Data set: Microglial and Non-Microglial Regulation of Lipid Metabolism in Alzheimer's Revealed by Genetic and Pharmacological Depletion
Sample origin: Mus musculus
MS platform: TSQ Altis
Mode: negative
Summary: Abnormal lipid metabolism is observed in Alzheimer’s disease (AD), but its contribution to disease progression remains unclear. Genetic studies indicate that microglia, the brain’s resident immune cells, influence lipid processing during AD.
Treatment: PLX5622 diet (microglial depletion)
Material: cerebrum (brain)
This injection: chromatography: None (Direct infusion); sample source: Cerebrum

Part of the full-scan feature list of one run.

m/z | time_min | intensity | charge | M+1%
800.2 | 0.11 | 7.2e3 | - | -
696.9 | 0.11 | 5.0e3 | - | -
645.8 | 0.11 | 3.2e3 | - | -
838.9 | 0.12 | 2.0e4 | - | -
959.3 | 0.12 | 1.7e4 | - | -
752.7 | 0.12 | 1.6e4 | - | -
777.4 | 0.12 | 1.6e4 | - | -
603.1 | 0.12 | 1.6e4 | - | -
705.1 | 0.12 | 1.4e4 | - | -
947.6 | 0.12 | 1.3e4 | - | -
622.9 | 0.12 | 1.3e4 | - | -
614.6 | 0.12 | 1.3e4 | - | -
829.9 | 0.12 | 1.2e4 | - | -
620.1 | 0.12 | 1.0e4 | - | -
631.8 | 0.12 | 8.8e3 | - | -
611.7 | 0.12 | 8.7e3 | - | -
638.1 | 0.12 | 7.6e3 | - | -
621.9 | 0.12 | 7.0e3 | - | -
992.1 | 0.12 | 5.4e3 | - | -
929.4 | 0.13 | 2.2e4 | - | -
851.1 | 0.13 | 1.5e4 | - | -
915.0 | 0.13 | 1.5e4 | - | -
912.4 | 0.13 | 1.3e4 | - | -
727.2 | 0.13 | 1.1e4 | - | -
866.3 | 0.13 | 1.0e4 | - | -
842.2 | 0.13 | 1.0e4 | - | -
968.1 | 0.13 | 9.5e3 | - | -
714.5 | 0.13 | 8.7e3 | - | -
820.5 | 0.15 | 2.5e4 | - | -
951.8 | 0.15 | 2.4e4 | - | -
783.8 | 0.15 | 1.8e4 | - | -
644.9 | 0.15 | 1.6e4 | - | -
902.3 | 0.15 | 1.5e4 | - | -
979.3 | 0.15 | 1.4e4 | - | -
874.2 | 0.15 | 1.2e4 | - | -
946.8 | 0.15 | 1.0e4 | - | -
657.2 | 0.15 | 1.0e4 | - | -
648.7 | 0.15 | 9.3e3 | - | -
672.1 | 0.15 | 7.2e3 | - | -
664.4 | 0.15 | 7.0e3 | - | -
640.8 | 0.15 | 6.3e3 | - | -
918.0 | 0.16 | 1.6e4 | - | -
627.2 | 0.16 | 1.5e4 | - | -
957.0 | 0.16 | 1.5e4 | - | -
653.2 | 0.16 | 1.4e4 | - | -
773.1 | 0.16 | 1.4e4 | - | -
906.5 | 0.16 | 1.4e4 | - | -
705.5 | 0.16 | 1.2e4 | - | -
633.3 | 0.16 | 1.2e4 | - | -
960.6 | 0.16 | 1.1e4 | - | -
676.2 | 0.16 | 1.1e4 | - | -
654.5 | 0.16 | 1.0e4 | - | -
741.7 | 0.16 | 9.6e3 | - | -
621.2 | 0.16 | 9.4e3 | - | -
604.4 | 0.16 | 7.3e3 | - | -
749.5 | 0.17 | 3.5e4 | - | -
858.8 | 0.17 | 2.3e4 | - | -
852.9 | 0.17 | 1.8e4 | - | -
734.2 | 0.17 | 8.2e3 | - | -
630.0 | 0.17 | 6.2e3 | - | -
851.7 | 0.19 | 2.0e4 | - | -
700.3 | 0.19 | 1.8e4 | - | -
997.0 | 0.19 | 1.6e4 | - | -
955.0 | 0.19 | 1.4e4 | - | -
950.4 | 0.19 | 1.3e4 | - | -
936.6 | 0.19 | 1.3e4 | - | -
970.8 | 0.19 | 1.2e4 | - | -
795.5 | 0.20 | 3.9e4 | - | -
818.7 | 0.20 | 3.8e4 | - | -
876.6 | 0.20 | 2.4e4 | - | -
805.5 | 0.20 | 2.2e4 | - | -
804.3 | 0.20 | 2.2e4 | - | -
869.4 | 0.20 | 2.0e4 | - | -
831.6 | 0.20 | 1.9e4 | - | -
981.3 | 0.20 | 1.7e4 | - | -
975.6 | 0.20 | 1.7e4 | - | -
900.5 | 0.20 | 1.3e4 | 1 | 85
988.2 | 0.20 | 1.3e4 | - | -
671.0 | 0.20 | 1.0e4 | - | -
615.4 | 0.20 | 1.0e4 | - | -
712.5 | 0.20 | 9.8e3 | - | -
617.5 | 0.20 | 8.5e3 | - | -
639.9 | 0.20 | 7.4e3 | - | -
951.5 | 0.21 | 2.3e4 | - | -
810.1 | 0.21 | 1.4e4 | - | -
953.0 | 0.21 | 1.4e4 | - | -
904.2 | 0.21 | 1.1e4 | - | -
668.2 | 0.21 | 5.0e3 | - | -
770.4 | 0.23 | 2.5e4 | - | -
872.3 | 0.23 | 1.9e4 | - | -
958.2 | 0.23 | 1.7e4 | - | -
793.6 | 0.23 | 1.5e4 | - | -
724.4 | 0.23 | 1.5e4 | - | -
994.2 | 0.23 | 1.3e4 | - | -
628.5 | 0.23 | 1.2e4 | - | -
801.0 | 0.23 | 1.1e4 | - | -
663.9 | 0.23 | 1.1e4 | - | -
851.4 | 0.24 | 2.3e4 | - | -
690.8 | 0.24 | 2.2e4 | - | -
718.9 | 0.24 | 1.8e4 | - | -
706.2 | 0.24 | 1.7e4 | - | -
829.3 | 0.24 | 1.6e4 | - | -
802.6 | 0.24 | 1.6e4 | - | -
714.7 | 0.24 | 1.4e4 | - | -
855.8 | 0.24 | 1.3e4 | - | -
683.2 | 0.24 | 1.0e4 | - | -
961.6 | 0.25 | 2.1e4 | - | -
869.7 | 0.25 | 1.4e4 | - | -
817.8 | 0.25 | 1.4e4 | - | -
639.4 | 0.25 | 1.2e4 | - | -
984.4 | 0.25 | 1.0e4 | - | -
756.1 | 0.25 | 9.8e3 | - | -
666.0 | 0.25 | 7.4e3 | - | -
880.0 | 0.27 | 2.5e4 | - | -
931.9 | 0.27 | 1.9e4 | 1 | 85
756.5 | 0.28 | 1.2e5 | - | -
902.6 | 0.28 | 6.8e4 | 1 | 43
892.6 | 0.28 | 6.6e4 | 1 | 51
896.6 | 0.28 | 3.9e4 | 1 | 69
920.8 | 0.28 | 3.6e4 | - | -
899.5 | 0.28 | 3.5e4 | - | -
901.5 | 0.28 | 3.2e4 | - | -
612.3 | 0.28 | 3.0e4 | - | -
918.4 | 0.28 | 2.9e4 | 1 | 71
927.5 | 0.28 | 2.7e4 | 1 | 83
660.4 | 0.28 | 2.6e4 | - | -
917.4 | 0.28 | 2.4e4 | - | -
692.2 | 0.28 | 2.0e4 | - | -
942.3 | 0.28 | 1.8e4 | - | -
847.8 | 0.28 | 1.6e4 | - | -
620.0 | 0.28 | 1.5e4 | - | -
870.5 | 0.28 | 1.5e4 | - | -
876.1 | 0.28 | 1.5e4 | - | -
843.8 | 0.28 | 1.4e4 | - | -
960.2 | 0.28 | 1.2e4 | - | -
950.6 | 0.28 | 9.0e3 | - | -
910.6 | 0.29 | 2.7e4 | - | -
725.6 | 0.29 | 2.6e4 | - | -
721.1 | 0.29 | 2.1e4 | - | -
665.4 | 0.29 | 1.9e4 | - | -
997.8 | 0.29 | 1.8e4 | - | -
868.9 | 0.29 | 1.8e4 | - | -
984.8 | 0.29 | 1.5e4 | - | -
983.5 | 0.29 | 1.4e4 | - | -
657.5 | 0.29 | 1.1e4 | - | -
655.5 | 0.31 | 2.7e4 | - | -
971.4 | 0.31 | 2.4e4 | - | -
659.3 | 0.31 | 1.9e4 | - | -
704.5 | 0.31 | 1.4e4 | - | -
645.8 | 0.31 | 1.2e4 | - | -
730.9 | 0.31 | 1.2e4 | - | -
633.7 | 0.31 | 1.0e4 | - | -
727.4 | 0.32 | 3.7e4 | - | -
906.5 | 0.32 | 3.2e4 | - | -
817.5 | 0.32 | 3.0e4 | - | -
755.4 | 0.32 | 3.0e4 | - | -
673.8 | 0.32 | 2.7e4 | - | -
976.6 | 0.32 | 2.6e4 | - | -
830.5 | 0.32 | 2.3e4 | - | -
965.6 | 0.32 | 1.9e4 | - | -
871.8 | 0.32 | 1.7e4 | - | -
860.0 | 0.32 | 1.5e4 | - | -
743.8 | 0.32 | 1.4e4 | - | -
856.9 | 0.32 | 1.3e4 | - | -
661.8 | 0.32 | 9.4e3 | - | -
770.6 | 0.33 | 5.0e4 | - | -
866.6 | 0.33 | 4.6e4 | - | -
674.6 | 0.33 | 3.3e4 | - | -
997.5 | 0.33 | 2.6e4 | - | -
929.4 | 0.33 | 2.2e4 | - | -
898.7 | 0.33 | 2.1e4 | - | -
700.2 | 0.33 | 2.0e4 | - | -
999.4 | 0.33 | 1.9e4 | - | -
912.7 | 0.33 | 1.7e4 | - | -
893.5 | 0.33 | 1.7e4 | - | -
764.4 | 0.35 | 3.6e4 | - | -
983.2 | 0.35 | 3.2e4 | - | -
941.8 | 0.35 | 3.1e4 | 1 | 74
720.3 | 0.35 | 2.8e4 | - | -
967.0 | 0.35 | 2.4e4 | - | -
990.2 | 0.35 | 2.3e4 | - | -
643.6 | 0.35 | 2.2e4 | - | -
695.6 | 0.35 | 2.1e4 | - | -
625.3 | 0.35 | 2.1e4 | - | -
626.5 | 0.35 | 2.0e4 | - | -
895.0 | 0.35 | 1.4e4 | - | -
960.9 | 0.35 | 1.1e4 | - | -
805.4 | 0.36 | 2.7e4 | - | -
925.6 | 0.36 | 2.5e4 | - | -
928.0 | 0.36 | 2.1e4 | - | -
992.0 | 0.37 | 3.3e4 | - | -
844.3 | 0.37 | 2.9e4 | - | -
877.5 | 0.37 | 2.4e4 | - | -
872.8 | 0.37 | 2.3e4 | - | -
671.4 | 0.37 | 2.3e4 | - | -
953.5 | 0.37 | 2.3e4 | - | -
922.4 | 0.37 | 2.2e4 | - | -
990.7 | 0.37 | 2.2e4 | - | -
919.2 | 0.37 | 2.0e4 | - | -
936.2 | 0.37 | 1.8e4 | - | -
968.8 | 0.37 | 1.3e4 | - | -
665.9 | 0.37 | 6.3e3 | - | -
952.7 | 0.39 | 2.3e4 | - | -
648.6 | 0.39 | 2.3e4 | - | -
998.4 | 0.39 | 2.2e4 | - | -
671.6 | 0.39 | 2.0e4 | - | -
852.3 | 0.39 | 1.9e4 | - | -
951.6 | 0.39 | 1.8e4 | - | -
627.6 | 0.39 | 1.7e4 | - | -
974.9 | 0.39 | 1.6e4 | - | -
639.6 | 0.40 | 2.0e4 | - | -
978.7 | 0.40 | 1.9e4 | - | -
816.9 | 0.41 | 4.3e4 | - | -
982.5 | 0.41 | 3.9e4 | - | -
874.6 | 0.41 | 3.2e4 | - | -
913.3 | 0.41 | 3.1e4 | - | -
979.3 | 0.41 | 2.4e4 | - | -
978.2 | 0.41 | 2.3e4 | - | -
612.2 | 0.41 | 1.9e4 | - | -
624.9 | 0.41 | 1.5e4 | - | -
670.2 | 0.41 | 1.4e4 | - | -
972.2 | 0.41 | 1.3e4 | - | -
816.1 | 0.41 | 1.2e4 | - | -
720.5 | 0.43 | 6.6e4 | - | -
885.2 | 0.43 | 4.3e4 | - | -
623.5 | 0.43 | 3.8e4 | - | -
986.6 | 0.43 | 3.6e4 | 1 | 83
967.5 | 0.43 | 3.3e4 | 1 | 58
632.5 | 0.43 | 2.8e4 | - | -
958.1 | 0.43 | 2.1e4 | - | -
948.1 | 0.43 | 1.6e4 | - | -
949.7 | 0.43 | 1.6e4 | - | -
845.8 | 0.44 | 3.6e4 | - | -
913.7 | 0.44 | 3.2e4 | - | -
965.0 | 0.44 | 3.2e4 | - | -
871.4 | 0.44 | 3.2e4 | - | -
939.5 | 0.44 | 3.1e4 | - | -
950.8 | 0.44 | 3.0e4 | - | -
989.3 | 0.44 | 2.7e4 | - | -
924.1 | 0.44 | 2.2e4 | - | -
929.7 | 0.44 | 1.5e4 | - | -
754.6 | 0.45 | 2.2e5 | - | -
742.6 | 0.45 | 2.0e5 | 1 | 35
820.6 | 0.45 | 7.9e4 | - | -
647.5 | 0.45 | 5.4e4 | - | -
856.8 | 0.45 | 3.2e4 | - | -
984.8 | 0.45 | 2.6e4 | - | -
669.6 | 0.45 | 2.4e4 | - | -
625.6 | 0.45 | 2.4e4 | - | -
875.4 | 0.45 | 2.4e4 | - | -
958.6 | 0.45 | 2.1e4 | - | -
992.7 | 0.45 | 2.0e4 | 1 | 100
636.8 | 0.45 | 1.8e4 | - | -
671.0 | 0.45 | 1.5e4 | - | -
744.6 | 0.47 | 3.3e5 | 1 | 45
749.6 | 0.47 | 3.0e5 | - | -
700.6 | 0.47 | 2.4e5 | - | -
809.7 | 0.47 | 1.7e5 | - | -
770.5 | 0.47 | 5.4e4 | - | -
819.7 | 0.47 | 3.7e4 | - | -
943.6 | 0.47 | 3.3e4 | - | -
991.1 | 0.47 | 3.0e4 | - | -
696.5 | 0.47 | 2.7e4 | - | -
931.6 | 0.47 | 2.6e4 | - | -
982.0 | 0.47 | 2.4e4 | - | -
684.6 | 0.48 | 5.0e5 | - | -
727.6 | 0.48 | 2.5e5 | - | -
738.5 | 0.48 | 2.0e5 | 1 | 45
729.6 | 0.48 | 1.7e5 | 1 | 50
725.4 | 0.48 | 7.7e4 | - | -
736.5 | 0.48 | 5.7e4 | - | -
714.3 | 0.48 | 3.6e4 | - | -
986.9 | 0.48 | 3.5e4 | - | -
761.1 | 0.48 | 3.5e4 | - | -
908.3 | 0.48 | 3.3e4 | - | -
712.4 | 0.48 | 3.1e4 | - | -
667.3 | 0.48 | 2.7e4 | - | -
683.4 | 0.48 | 2.6e4 | - | -
854.5 | 0.48 | 2.6e4 | - | -
972.7 | 0.48 | 2.5e4 | - | -
963.1 | 0.48 | 2.4e4 | - | -
925.2 | 0.48 | 2.3e4 | - | -
605.1 | 0.48 | 1.8e4 | - | -
980.8 | 0.48 | 1.5e4 | - | -
686.6 | 0.49 | 2.5e6 | 1 | 38
746.6 | 0.49 | 8.3e5 | 1 | 52
762.6 | 0.49 | 7.5e5 | - | -
840.6 | 0.49 | 4.2e5 | 1 | 50
764.6 | 0.49 | 3.1e5 | - | -
797.5 | 0.49 | 1.2e5 | - | -
883.6 | 0.49 | 1.0e5 | - | -
619.4 | 0.49 | 7.3e4 | - | -
718.6 | 0.49 | 6.6e4 | - | -
771.6 | 0.49 | 5.4e4 | - | -
881.6 | 0.49 | 5.2e4 | - | -
698.7 | 0.49 | 3.6e4 | - | -
852.7 | 0.49 | 3.4e4 | - | -
630.4 | 0.49 | 2.8e4 | - | -
645.3 | 0.49 | 2.5e4 | - | -
945.9 | 0.49 | 2.0e4 | - | -
621.9 | 0.49 | 9.6e3 | - | -
790.6 | 0.51 | 2.5e6 | 1 | 54
774.6 | 0.51 | 1.5e6 | - | -
748.6 | 0.51 | 7.2e5 | - | -
772.6 | 0.51 | 4.0e5 | - | -
794.7 | 0.51 | 3.4e5 | 1 | 55
708.5 | 0.51 | 4.5e4 | - | -
914.7 | 0.51 | 4.3e4 | - | -
802.9 | 0.51 | 4.1e4 | - | -
872.6 | 0.51 | 3.3e4 | - | -
969.9 | 0.51 | 3.3e4 | - | -
923.4 | 0.51 | 3.1e4 | - | -
932.6 | 0.51 | 2.9e4 | - | -
660.4 | 0.51 | 2.8e4 | - | -
949.2 | 0.51 | 2.6e4 | - | -
640.4 | 0.51 | 2.3e4 | - | -
911.2 | 0.51 | 1.1e4 | - | -
701.6 | 0.52 | 1.2e5 | 1 | 58
782.6 | 0.52 | 8.4e4 | - | -
821.6 | 0.52 | 6.2e4 | - | -
892.7 | 0.52 | 5.7e4 | - | -
830.8 | 0.52 | 4.2e4 | - | -
918.7 | 0.52 | 3.4e4 | - | -
666.4 | 0.52 | 3.4e4 | - | -
962.1 | 0.52 | 2.6e4 | - | -
624.2 | 0.52 | 2.5e4 | - | -
956.6 | 0.52 | 2.4e4 | - | -
776.6 | 0.54 | 4.9e5 | - | -
833.6 | 0.54 | 4.2e5 | - | -
728.6 | 0.54 | 3.7e5 | - | -
754.6 | 0.54 | 2.4e5 | - | -
796.7 | 0.54 | 1.8e5 | - | -
839.6 | 0.54 | 9.5e4 | - | -
905.9 | 0.54 | 4.1e4 | - | -
665.4 | 0.54 | 3.3e4 | - | -
911.6 | 0.54 | 3.3e4 | - | -
651.3 | 0.54 | 3.2e4 | - | -
940.7 | 0.54 | 2.8e4 | - | -
929.2 | 0.54 | 2.8e4 | - | -
660.2 | 0.54 | 2.7e4 | - | -
983.5 | 0.54 | 2.2e4 | - | -
654.5 | 0.54 | 2.1e4 | - | -
985.3 | 0.54 | 1.9e4 | - | -
817.6 | 0.55 | 5.0e4 | - | -
896.5 | 0.55 | 3.6e4 | 1 | 90
975.5 | 0.55 | 3.5e4 | - | -
904.3 | 0.55 | 3.4e4 | - | -
955.7 | 0.55 | 3.3e4 | 1 | 77
998.7 | 0.55 | 2.9e4 | 1 | 80
662.4 | 0.55 | 2.6e4 | - | -
709.9 | 0.55 | 2.5e4 | - | -
959.4 | 0.55 | 2.5e4 | - | -
870.0 | 0.55 | 1.8e4 | - | -
617.0 | 0.55 | 1.7e4 | - | -
785.5 | 0.56 | 5.8e4 | - | -
908.7 | 0.56 | 4.0e4 | - | -
649.4 | 0.56 | 3.4e4 | - | -
921.5 | 0.56 | 3.1e4 | 1 | 90
938.7 | 0.56 | 2.9e4 | - | -
664.4 | 0.56 | 2.4e4 | - | -
994.9 | 0.56 | 2.0e4 | - | -
621.1 | 0.56 | 1.7e4 | - | -
845.6 | 0.58 | 5.9e4 | - | -
714.6 | 0.58 | 4.9e4 | - | -
917.7 | 0.58 | 4.0e4 | - | -
926.8 | 0.58 | 2.7e4 | - | -
628.6 | 0.58 | 2.4e4 | - | -
985.8 | 0.58 | 2.1e4 | - | -
651.8 | 0.58 | 2.0e4 | - | -
686.5 | 0.59 | 2.5e6 | 1 | 42
750.6 | 0.59 | 7.9e5 | 1 | 37
685.6 | 0.59 | 2.2e5 | - | -
753.6 | 0.59 | 1.3e5 | - | -
716.6 | 0.59 | 1.3e5 | - | -
759.6 | 0.59 | 5.1e4 | - | -
675.4 | 0.59 | 4.6e4 | - | -
989.8 | 0.59 | 3.5e4 | - | -
991.1 | 0.59 | 2.7e4 | - | -
947.5 | 0.59 | 2.7e4 | - | -
988.5 | 0.59 | 2.6e4 | - | -
615.7 | 0.59 | 2.2e4 | - | -
996.5 | 0.59 | 2.0e4 | 1 | 99
987.9 | 0.59 | 1.8e4 | - | -
610.1 | 0.59 | 1.7e4 | - | -
932.0 | 0.59 | 1.7e4 | - | -
766.6 | 0.60 | 1.4e6 | 1 | 44
726.6 | 0.60 | 5.1e5 | - | -
728.6 | 0.60 | 4.1e5 | 1 | 42
722.6 | 0.60 | 2.1e5 | - | -
724.5 | 0.60 | 1.3e5 | - | -
739.6 | 0.60 | 9.4e4 | - | -
813.7 | 0.60 | 7.8e4 | - | -
880.2 | 0.60 | 5.1e4 | - | -
719.4 | 0.60 | 4.7e4 | - | -
802.5 | 0.60 | 4.1e4 | - | -
953.3 | 0.60 | 3.4e4 | 1 | 73
703.6 | 0.60 | 3.3e4 | - | -
875.7 | 0.60 | 3.1e4 | - | -
609.4 | 0.60 | 2.7e4 | - | -
936.6 | 0.60 | 2.6e4 | - | -
